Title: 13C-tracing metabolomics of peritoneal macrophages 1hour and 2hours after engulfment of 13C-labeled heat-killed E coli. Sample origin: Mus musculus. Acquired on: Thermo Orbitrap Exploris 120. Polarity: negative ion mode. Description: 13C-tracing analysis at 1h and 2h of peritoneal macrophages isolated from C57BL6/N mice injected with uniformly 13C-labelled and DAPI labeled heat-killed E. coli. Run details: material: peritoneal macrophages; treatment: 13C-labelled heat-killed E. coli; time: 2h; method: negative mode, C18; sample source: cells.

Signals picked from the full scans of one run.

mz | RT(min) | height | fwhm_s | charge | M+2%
209.085 | 1.80 | 5.9e4 | 2 | - | -
171.028 | 1.80 | 5.9e4 | 2 | - | -
375.166 | 1.80 | 5.3e4 | 4 | - | -
80.917 | 1.81 | 5.3e5 | 2 | - | -
355.029 | 1.81 | 2.9e5 | 4 | - | -
287.087 | 1.81 | 2.3e5 | 5 | - | -
259.155 | 1.81 | 1.4e5 | 4 | - | -
341.002 | 1.81 | 1.4e5 | 6 | - | -
343.125 | 1.81 | 1.2e5 | 5 | - | -
511.183 | 1.81 | 1.2e5 | 2 | - | -
359.974 | 1.81 | 1.1e5 | 5 | - | -
304.990 | 1.81 | 1.0e5 | 6 | - | -
285.171 | 1.81 | 9.1e4 | 5 | - | -
381.048 | 1.81 | 7.8e4 | 6 | - | -
203.093 | 1.81 | 6.8e4 | 4 | - | -
223.101 | 1.81 | 5.9e4 | 4 | - | -
293.139 | 1.81 | 5.7e4 | 1 | - | -
427.219 | 1.81 | 5.7e4 | 4 | - | -
357.192 | 1.81 | 5.5e4 | 4 | - | -
301.202 | 1.81 | 5.2e4 | 2 | - | -
276.058 | 1.81 | 5.0e5 | 6 | - | -
300.043 | 1.81 | 4.1e5 | 4 | 1 | -
301.041 | 1.81 | 2.9e5 | 5 | - | -
115.040 | 1.81 | 2.0e5 | 16 | - | -
434.991 | 1.81 | 1.5e5 | 4 | - | -
259.191 | 1.81 | 1.3e5 | 2 | - | -
358.977 | 1.81 | 5.4e4 | 3 | - | -
431.229 | 1.82 | 4.4e5 | 2 | 1 | -
241.145 | 1.82 | 2.8e5 | 3 | - | -
262.096 | 1.82 | 2.5e5 | 2 | 2 | -
225.113 | 1.82 | 1.0e5 | 6 | - | -
641.091 | 1.82 | 9.6e4 | 3 | - | -
188.137 | 1.82 | 9.5e4 | 4 | - | -
377.076 | 1.82 | 8.2e4 | 3 | - | -
498.290 | 1.82 | 7.8e4 | 1 | - | -
269.085 | 1.82 | 6.6e4 | 2 | - | -
302.099 | 1.82 | 6.3e4 | 5 | - | -
484.108 | 1.82 | 5.5e4 | 5 | - | -
195.103 | 1.82 | 5.3e4 | 4 | - | -
229.145 | 1.82 | 5.0e5 | 2 | 1 | -
121.030 | 1.82 | 3.2e5 | 6 | - | -
115.076 | 1.82 | 2.0e5 | 6 | - | -
146.025 | 1.82 | 2.0e5 | 4 | - | -
416.980 | 1.82 | 1.2e5 | 6 | - | -
351.052 | 1.82 | 8.2e4 | 6 | - | -
412.999 | 1.82 | 7.9e4 | 4 | - | -
337.009 | 1.82 | 7.5e4 | 5 | - | -
262.026 | 1.82 | 6.5e4 | 6 | - | -
409.988 | 1.82 | 6.4e4 | 4 | - | -
177.095 | 1.82 | 6.0e4 | 2 | - | -
104.954 | 1.82 | 5.9e4 | 5 | - | -
243.071 | 1.82 | 5.7e4 | 2 | - | -
387.114 | 1.82 | 5.6e4 | 8 | - | -
377.022 | 1.83 | 3.3e5 | 4 | 1 | -
362.970 | 1.83 | 3.1e5 | 1 | - | -
249.153 | 1.83 | 1.8e5 | 2 | - | -
321.081 | 1.83 | 1.6e5 | 5 | - | -
569.201 | 1.83 | 1.6e5 | 1 | - | -
773.309 | 1.83 | 1.6e5 | 1 | - | -
279.127 | 1.83 | 1.2e5 | 4 | - | -
355.018 | 1.83 | 1.1e5 | 6 | - | -
482.254 | 1.83 | 1.1e5 | 4 | 2 | -
171.066 | 1.83 | 1.0e5 | 3 | - | -
333.156 | 1.83 | 9.1e4 | 6 | - | -
365.939 | 1.83 | 8.8e4 | 6 | - | -
633.149 | 1.83 | 8.0e4 | 2 | - | -
167.071 | 1.83 | 6.0e4 | 4 | - | -
317.197 | 1.83 | 5.3e4 | 2 | - | -
97.066 | 1.83 | 5.3e4 | 4 | - | -
268.072 | 1.83 | 5.2e4 | 4 | - | -
318.980 | 1.83 | 3.0e5 | 2 | - | -
305.161 | 1.83 | 1.4e5 | 4 | - | -
281.088 | 1.83 | 1.3e5 | 5 | - | -
596.220 | 1.83 | 1.2e5 | 2 | - | -
222.067 | 1.83 | 1.2e5 | 5 | - | -
269.103 | 1.83 | 8.8e4 | 3 | - | -
151.040 | 1.83 | 7.9e4 | 11 | - | -
195.906 | 1.83 | 6.8e4 | 7 | - | -
329.110 | 1.83 | 6.4e4 | 5 | - | -
385.171 | 1.83 | 6.2e4 | 7 | - | -
288.079 | 1.83 | 5.6e4 | 4 | - | -
291.145 | 1.83 | 5.4e4 | 3 | - | -
114.934 | 1.83 | 4.9e5 | 19 | - | -
302.073 | 1.83 | 4.2e5 | 6 | - | -
267.073 | 1.83 | 3.9e5 | 6 | - | -
406.130 | 1.83 | 1.5e5 | 6 | - | -
223.064 | 1.83 | 1.1e5 | 5 | - | -
357.014 | 1.83 | 1.0e5 | 6 | - | -
341.109 | 1.83 | 6.8e4 | 10 | - | -
325.148 | 1.83 | 6.5e4 | 3 | - | -
267.124 | 1.83 | 6.0e4 | 2 | - | -
172.958 | 1.83 | 5.7e4 | 7 | - | -
215.092 | 1.84 | 4.2e5 | 2 | - | -
227.129 | 1.84 | 2.3e5 | 8 | - | -
102.957 | 1.84 | 1.7e5 | 11 | - | -
317.161 | 1.84 | 1.5e5 | 4 | - | -
307.065 | 1.84 | 1.4e5 | 4 | - | -
347.047 | 1.84 | 6.9e4 | 5 | - | -
338.060 | 1.84 | 5.2e4 | 9 | - | -
194.906 | 1.84 | 3.3e5 | 10 | - | -
447.134 | 1.84 | 2.8e5 | 2 | - | -
297.065 | 1.84 | 1.4e5 | 8 | - | -
363.942 | 1.84 | 1.2e5 | 6 | - | -
521.119 | 1.84 | 9.9e4 | 5 | - | -
76.969 | 1.84 | 7.6e4 | 5 | - | -
300.992 | 1.84 | 6.2e4 | 8 | - | -
489.147 | 1.84 | 6.0e4 | 1 | - | -
357.192 | 1.84 | 5.2e4 | 3 | - | -
222.070 | 1.85 | 1.1e5 | 5 | - | -
573.292 | 1.85 | 6.7e4 | 1 | - | -
482.262 | 1.85 | 1.9e5 | 1 | - | -
300.135 | 1.85 | 1.6e5 | 1 | - | -
253.108 | 1.85 | 1.2e5 | 1 | - | -
271.155 | 1.85 | 1.1e5 | 7 | - | -
373.187 | 1.85 | 8.1e4 | 6 | - | -
379.197 | 1.85 | 6.0e4 | 4 | - | -
399.919 | 1.85 | 5.2e4 | 5 | - | -
253.093 | 1.86 | 4.9e5 | 7 | - | -
412.966 | 1.86 | 4.1e5 | 2 | - | -
368.976 | 1.86 | 2.7e5 | 2 | - | -
310.164 | 1.86 | 2.6e5 | 2 | - | -
342.101 | 1.86 | 1.6e5 | 2 | - | -
278.153 | 1.86 | 1.5e5 | 2 | - | -
363.202 | 1.86 | 1.3e5 | 3 | - | -
324.179 | 1.86 | 1.2e5 | 2 | - | -
306.991 | 1.86 | 1.2e5 | 9 | - | -
163.076 | 1.86 | 8.2e4 | 3 | - | -
302.132 | 1.86 | 6.7e4 | 2 | - | -
265.093 | 1.86 | 6.0e4 | 6 | - | -
103.040 | 1.86 | 5.4e5 | 15 | - | -
118.927 | 1.86 | 2.6e5 | 7 | - | -
165.041 | 1.86 | 2.3e5 | 2 | - | -
327.164 | 1.86 | 1.3e5 | 2 | - | -
349.073 | 1.86 | 1.3e5 | 9 | - | -
301.129 | 1.86 | 1.3e5 | 6 | - | -
99.045 | 1.86 | 1.1e5 | 9 | - | -
315.145 | 1.86 | 1.1e5 | 6 | - | -
264.158 | 1.86 | 1.0e5 | 2 | - | -
113.061 | 1.86 | 9.9e4 | 11 | - | -
118.933 | 1.86 | 8.8e4 | 12 | - | -
345.155 | 1.86 | 8.5e4 | 11 | - | -
421.187 | 1.86 | 7.2e4 | 1 | - | -
401.916 | 1.86 | 6.7e4 | 4 | - | -
201.113 | 1.87 | 2.0e5 | 2 | - | -
129.056 | 1.87 | 1.6e5 | 24 | - | -
361.150 | 1.87 | 1.4e5 | 2 | - | -
267.160 | 1.87 | 1.0e5 | 6 | - | -
655.237 | 1.87 | 9.3e4 | 1 | - | -
285.100 | 1.87 | 8.2e4 | 6 | - | -
213.056 | 1.87 | 8.2e4 | 2 | - | -
221.128 | 1.87 | 7.9e4 | 5 | - | -
515.214 | 1.87 | 7.2e4 | 2 | - | -
125.899 | 1.87 | 7.0e4 | 7 | - | -
193.087 | 1.87 | 6.3e4 | 2 | - | -
143.108 | 1.87 | 5.9e4 | 3 | - | -
305.991 | 1.87 | 5.6e4 | 3 | - | -
353.180 | 1.87 | 5.3e4 | 3 | - | -
238.102 | 1.87 | 1.7e5 | 6 | - | -
263.129 | 1.87 | 1.4e5 | 1 | - | -
167.837 | 1.87 | 1.1e5 | 6 | - | -
284.103 | 1.87 | 9.4e4 | 9 | - | -
387.202 | 1.87 | 7.5e4 | 7 | - | -
89.024 | 1.87 | 2.6e5 | 16 | - | -
92.928 | 1.87 | 1.6e5 | 10 | - | -
320.190 | 1.87 | 1.1e5 | 2 | - | -
146.966 | 1.87 | 1.0e5 | 14 | - | -
361.187 | 1.87 | 1.0e5 | 5 | - | -
587.307 | 1.87 | 9.7e4 | 4 | - | -
285.134 | 1.87 | 8.2e4 | 12 | - | -
371.207 | 1.87 | 6.6e4 | 6 | - | -
343.159 | 1.87 | 6.5e4 | 1 | - | -
254.097 | 1.87 | 6.2e4 | 2 | - | -
144.045 | 1.88 | 3.8e5 | 2 | - | -
182.989 | 1.88 | 2.5e5 | 4 | - | -
238.098 | 1.88 | 1.7e5 | 8 | - | -
347.171 | 1.88 | 1.5e5 | 2 | - | -
94.925 | 1.88 | 1.1e5 | 8 | - | -
213.113 | 1.88 | 7.1e4 | 4 | - | -
346.049 | 1.88 | 7.0e4 | 8 | - | -
223.028 | 1.88 | 6.1e4 | 2 | - | -
97.041 | 1.88 | 5.7e4 | 5 | - | -
403.197 | 1.88 | 5.4e4 | 6 | - | -
313.115 | 1.88 | 4.2e5 | 8 | - | -
209.155 | 1.88 | 2.8e5 | 2 | - | -
337.018 | 1.88 | 1.4e5 | 6 | - | -
273.171 | 1.88 | 1.4e5 | 3 | - | -
265.142 | 1.88 | 1.2e5 | 1 | - | -
295.137 | 1.88 | 1.2e5 | 3 | - | -
449.130 | 1.88 | 9.8e4 | 4 | - | -
462.963 | 1.88 | 8.4e4 | 1 | - | -
317.037 | 1.88 | 6.6e4 | 4 | - | -
325.166 | 1.88 | 6.6e4 | 3 | - | -
375.202 | 1.88 | 6.3e4 | 9 | - | -
375.166 | 1.88 | 5.9e4 | 2 | - | -
147.947 | 1.88 | 5.6e4 | 4 | - | -
325.184 | 1.88 | 5.6e4 | 2 | - | -
254.093 | 1.88 | 5.5e4 | 8 | - | -
155.071 | 1.89 | 1.4e5 | 9 | - | -
239.093 | 1.89 | 1.2e5 | 5 | - | -
389.292 | 1.89 | 1.1e5 | 2 | - | -
